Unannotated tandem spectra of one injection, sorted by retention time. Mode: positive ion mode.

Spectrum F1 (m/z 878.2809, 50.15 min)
strong (>30%): 355.0345 815.1327 445.1231
medium (5-30%): 371.0288 503.0625 429.0984 280.9477 577.0236 819.6136 341.0236

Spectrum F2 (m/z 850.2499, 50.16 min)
strong (>30%): 815.2284 355.0847
medium (5-30%): 445.1060 503.1261 429.0909 814.5125 576.9988 371.0533 281.0145 832.6006

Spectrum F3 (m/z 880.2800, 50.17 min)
strong (>30%): 817.1692 355.0435 357.1580 356.0932 431.1257 281.0949 371.1329
medium (5-30%): 447.1223 445.2068 820.5410

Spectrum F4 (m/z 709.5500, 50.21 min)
strong (>30%): 184.0734 185.0770
medium (5-30%): 186.0778
weak (<5%): 187.0814 124.9999

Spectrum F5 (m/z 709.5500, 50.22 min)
strong (>30%): 184.0502 185.0378 186.0252
medium (5-30%): 186.9738

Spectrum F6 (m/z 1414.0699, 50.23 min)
strong (>30%): 707.5565 708.5348 706.6232
medium (5-30%): 721.5756 722.5804 720.6503 890.6135 1355.1304 891.6205
weak (<5%): 889.6779

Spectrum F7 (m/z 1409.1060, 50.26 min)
strong (>30%): 890.6547 889.6686 706.5602 707.6046 704.6282 703.6477
medium (5-30%): 720.6682 721.6056
weak (<5%): 718.6803 1351.2216

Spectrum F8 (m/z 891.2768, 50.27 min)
strong (>30%): 707.6082 706.6985 708.6217
medium (5-30%): 728.6248 729.6218 831.7323 874.6265 832.6406 873.6526
weak (<5%): 872.9525

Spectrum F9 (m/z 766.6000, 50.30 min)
strong (>30%): 625.5693 184.0197 707.5244
medium (5-30%): 708.5853 748.5339 623.5764 624.5549 583.5067 749.5563
weak (<5%): 728.7015

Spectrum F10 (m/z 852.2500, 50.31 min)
strong (>30%): 817.0757
medium (5-30%): 355.0451 357.0875 356.0905 834.7916 793.6057 431.1221 833.9406 503.2691 371.2705

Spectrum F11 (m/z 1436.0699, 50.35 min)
strong (>30%): 730.5986 706.5696 729.6116
medium (5-30%): 728.5898 720.6212 744.6019 913.5848 670.6024 1377.0840
weak (<5%): 721.6774

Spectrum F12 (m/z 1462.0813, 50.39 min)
strong (>30%): 756.6172 706.5869
medium (5-30%): 770.6023 720.6335 889.6901
weak (<5%): 939.6526 1403.0848 757.6266 707.6249 791.7262

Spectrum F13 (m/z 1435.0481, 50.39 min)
strong (>30%): 146.9818 545.4542 669.4473 184.0733 546.4570 670.4495 728.5206 729.5230
medium (5-30%): 523.4723 524.4764

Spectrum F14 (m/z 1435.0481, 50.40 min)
strong (>30%): 729.5311 728.5415
medium (5-30%): 669.4800 670.4654 545.4589 720.6520 546.4381 721.6443
weak (<5%): 523.5815 730.4274

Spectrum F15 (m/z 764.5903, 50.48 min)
strong (>30%): 184.0732
medium (5-30%): 624.5071 185.0774 706.5139
weak (<5%): 392.0650 473.4324 360.3098 568.3686 414.2078 725.7437

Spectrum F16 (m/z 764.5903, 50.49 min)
strong (>30%): 624.5341 707.5652
medium (5-30%): 184.0021 706.4314 747.5754 623.6874
weak (<5%): 625.6515 748.6466 708.4603 720.5364

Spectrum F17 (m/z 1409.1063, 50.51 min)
strong (>30%): 889.5784 706.5420 703.6044
medium (5-30%): 720.6309
weak (<5%): 702.9736 717.6709 890.3396 685.6516 1350.1639 809.7925

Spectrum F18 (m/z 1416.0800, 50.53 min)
strong (>30%): 184.0733
medium (5-30%): 185.0771 186.0777 124.9999
weak (<5%): 98.9843 187.0811 104.1071 198.0892 127.0043 1297.2411

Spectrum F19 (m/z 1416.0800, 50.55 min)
strong (>30%): 708.6021 707.5704 709.5726
medium (5-30%): 706.6003 710.5508 723.5928 721.6000 722.6156 1357.1271 892.6072

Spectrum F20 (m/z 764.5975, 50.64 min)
strong (>30%): 623.5498 706.6246
medium (5-30%): 184.0282
weak (<5%): 746.5836 579.6437 624.4767 705.6464 526.4327

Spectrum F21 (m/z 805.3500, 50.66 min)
strong (>30%): 745.5697 746.6326 744.6300 184.0615
medium (5-30%): 478.3781 621.6351 548.3896 450.3298 622.6472 576.3071

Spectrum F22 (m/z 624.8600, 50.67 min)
strong (>30%): 183.9835 607.3292 606.3521 561.5776
medium (5-30%): 569.4177 339.3131 579.5555 496.4163 608.1815 340.2977

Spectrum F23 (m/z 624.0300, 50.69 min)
strong (>30%): 183.9596 606.4476 605.7798
medium (5-30%): 567.3906 337.2463 339.2349 588.2809 561.6187 295.0799 607.2924

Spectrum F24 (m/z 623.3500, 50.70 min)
strong (>30%): 605.4948 567.3732 184.0769 564.2808 337.2578 339.3198
medium (5-30%): 313.3030 578.5825 511.4182 606.4949

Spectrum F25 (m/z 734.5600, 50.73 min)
strong (>30%): 184.0704 185.1058
medium (5-30%): 675.3950 690.5559 692.0364 185.9871
weak (<5%): 698.3258 716.4596 514.9324

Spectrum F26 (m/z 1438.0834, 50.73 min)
strong (>30%): 732.5546 706.5479
medium (5-30%): 746.5868 720.5608 889.6121 915.6023 1379.1011
weak (<5%): 733.4067 707.5034 817.6670

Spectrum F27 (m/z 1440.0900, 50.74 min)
strong (>30%): 733.6479 707.6218 734.6371 706.6183 708.6482 732.6351
medium (5-30%): 747.6658 721.6425 1381.2106 748.6144

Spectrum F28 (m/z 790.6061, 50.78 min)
strong (>30%): 732.5677 649.5251 605.5837
medium (5-30%): 772.5900 184.0187
weak (<5%): 731.5004 730.7156 733.5940 604.6016 606.6074

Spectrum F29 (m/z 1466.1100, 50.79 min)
strong (>30%): 733.6068 732.6029 734.5900
medium (5-30%): 747.6412 746.6467 748.6136 916.6697 1407.1486
weak (<5%): 917.6768 915.6730

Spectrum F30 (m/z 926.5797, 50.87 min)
strong (>30%): 867.6921 908.6401
medium (5-30%): 866.6180 665.9940 628.5293 849.9271 658.7114 480.5176 479.4876 890.5862

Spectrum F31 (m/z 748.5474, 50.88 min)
strong (>30%): 184.0355 730.5881 688.5463
medium (5-30%): 689.5367 565.5346 564.6420
weak (<5%): 496.3546 577.6409 492.3981 731.6875

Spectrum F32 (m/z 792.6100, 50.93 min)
strong (>30%): 651.6047 734.6136 774.5399 607.5751 184.0153
medium (5-30%): 733.5906 650.5895 775.6077 623.4990 732.7307

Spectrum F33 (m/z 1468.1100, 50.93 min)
strong (>30%): 184.0733
medium (5-30%): 185.0770 186.0777
weak (<5%): 124.9999 734.5593 198.0885 733.5547 98.9843 187.0807 735.5605

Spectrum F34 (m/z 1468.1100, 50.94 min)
strong (>30%): 734.6063 735.6040 733.5867
medium (5-30%): 732.6034 736.5898 748.6942 749.6195 747.5999 1409.1067 918.6306

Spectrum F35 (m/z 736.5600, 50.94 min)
strong (>30%): 184.0734 186.0778 185.0771
medium (5-30%): 187.0811
weak (<5%): 124.9999 188.0819 127.0041

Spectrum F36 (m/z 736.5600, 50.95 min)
strong (>30%): 183.9941 185.9896 184.9874
medium (5-30%): 186.9724 677.4799
weak (<5%): 718.5514 187.9746 553.4797 499.3641 479.3782

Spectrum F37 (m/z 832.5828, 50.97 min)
strong (>30%): 184.0249
medium (5-30%): 772.5726 814.5964 647.5449 355.0797 771.7043 773.5892
weak (<5%): 281.0177 184.7763 575.3850

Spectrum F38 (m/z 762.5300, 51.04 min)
strong (>30%): 183.9997 744.5309 577.5508
medium (5-30%): 703.4972 702.4927 621.5521 478.4067 476.3409
weak (<5%): 579.4664 479.3703

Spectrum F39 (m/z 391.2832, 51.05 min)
strong (>30%): 279.0923 148.9587 113.0797
medium (5-30%): 261.0840 166.9763 71.0822
weak (<5%): 373.3162 260.1612 279.9983 289.1905

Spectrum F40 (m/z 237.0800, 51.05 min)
strong (>30%): 195.0362 116.9683
medium (5-30%): 237.0832 134.9789
weak (<5%): 152.9893

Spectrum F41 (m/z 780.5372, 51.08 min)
strong (>30%): 184.0381 762.5920
medium (5-30%): 721.6013 639.6513 650.6005 648.5020 597.6072
weak (<5%): 720.5352 744.7461 763.6371

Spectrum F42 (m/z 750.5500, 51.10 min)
strong (>30%): 184.0272 732.6024
medium (5-30%): 184.9957 691.5782 186.0313 690.5444
weak (<5%): 567.5060 607.7238 609.6089 494.3652

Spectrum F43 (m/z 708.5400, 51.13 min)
strong (>30%): 184.0733
medium (5-30%): 185.0770 186.0778
weak (<5%): 125.0000

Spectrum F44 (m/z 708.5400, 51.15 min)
strong (>30%): 183.9900 184.9695
medium (5-30%): 186.0154

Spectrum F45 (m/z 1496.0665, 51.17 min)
strong (>30%): 764.6075 748.6300 732.6628 1129.9224
medium (5-30%): 1437.2179 1130.9341 763.7118 762.7568 746.7545 1002.2159

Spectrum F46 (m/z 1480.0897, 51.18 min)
strong (>30%): 748.5848 732.5867
medium (5-30%): 1421.0897 762.5947 746.6304 747.6233
weak (<5%): 1113.9028 931.6111 733.5658 915.7679

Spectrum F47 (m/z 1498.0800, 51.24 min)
strong (>30%): 766.5681 732.5392 1132.1266 1131.1774 749.6823 765.6545 733.6084 748.6227 764.5505 734.5957

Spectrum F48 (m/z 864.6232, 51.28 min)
strong (>30%): 846.6676 679.6389 801.2236 563.0486 804.6796 805.5713
medium (5-30%): 579.1040 806.6796 653.2504 355.0190

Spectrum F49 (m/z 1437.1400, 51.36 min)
strong (>30%): 915.6462 732.5632 705.6493
medium (5-30%): 746.5812 916.5574 719.7097 705.0279
weak (<5%): 733.5430 917.7373 1378.2773

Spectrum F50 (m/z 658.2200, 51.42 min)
strong (>30%): 237.0796 239.0762 238.0801
medium (5-30%): 163.0607 311.0986
weak (<5%): 313.0964 312.0998 181.0717 165.0570 184.0738

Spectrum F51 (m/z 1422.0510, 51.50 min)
strong (>30%): 690.6513 732.6556
medium (5-30%): 733.7393 1100.8774 703.7340 704.6102 886.7050 748.6971 915.7347 1404.1757

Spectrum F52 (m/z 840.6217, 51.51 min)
strong (>30%): 655.5696 782.5818
medium (5-30%): 699.5371 656.1733 822.5973
weak (<5%): 781.5220 654.6054 183.9614 653.6678 780.6449

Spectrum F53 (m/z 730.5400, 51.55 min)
strong (>30%): 184.0137
medium (5-30%): 549.5321 671.4932 712.5635 184.9442
weak (<5%): 670.5226 547.4875 550.4418 589.6067

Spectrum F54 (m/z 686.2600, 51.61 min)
strong (>30%): 184.0731
medium (5-30%): 118.0501 359.0282 149.0446 285.0089 124.9996 225.0436 361.0254 360.0326
weak (<5%): 170.1695

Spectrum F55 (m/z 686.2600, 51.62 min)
strong (>30%): 431.1418 429.1479 430.2869 371.1372
medium (5-30%): 609.2788 184.0063 355.0594 357.1475 668.5156 562.6953

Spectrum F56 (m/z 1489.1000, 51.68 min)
strong (>30%): 783.5969 782.5970 706.5792 707.5690
medium (5-30%): 756.5985 797.6339 966.6785 755.5920 720.6366 757.6774

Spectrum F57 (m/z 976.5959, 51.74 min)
strong (>30%): 958.8462 917.7543 744.7949 918.5334 748.5792 696.4633 792.8467 594.6152 353.0989 762.6211

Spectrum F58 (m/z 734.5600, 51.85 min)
strong (>30%): 184.0468
medium (5-30%): 185.0165 186.0106

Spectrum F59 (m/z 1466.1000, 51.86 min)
strong (>30%): 733.6100 732.5984 734.5892
medium (5-30%): 747.6072 746.6190 748.6324 916.6399 1407.1069
weak (<5%): 917.7281 915.7946

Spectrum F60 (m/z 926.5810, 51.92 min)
strong (>30%): 908.7687 867.7847 866.5956 909.7321
medium (5-30%): 584.9598 603.7462 644.5442 742.8800 739.4570 615.6912

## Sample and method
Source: Mus musculus
Mass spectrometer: LTQ Orbitrap Velos
Preparation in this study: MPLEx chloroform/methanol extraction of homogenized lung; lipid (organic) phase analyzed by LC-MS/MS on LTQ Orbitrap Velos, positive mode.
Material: lung
Method: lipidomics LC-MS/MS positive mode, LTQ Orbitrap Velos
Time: 4 days
Study: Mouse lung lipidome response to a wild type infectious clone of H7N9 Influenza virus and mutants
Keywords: omics, lipidomics, H7N9
MassIVE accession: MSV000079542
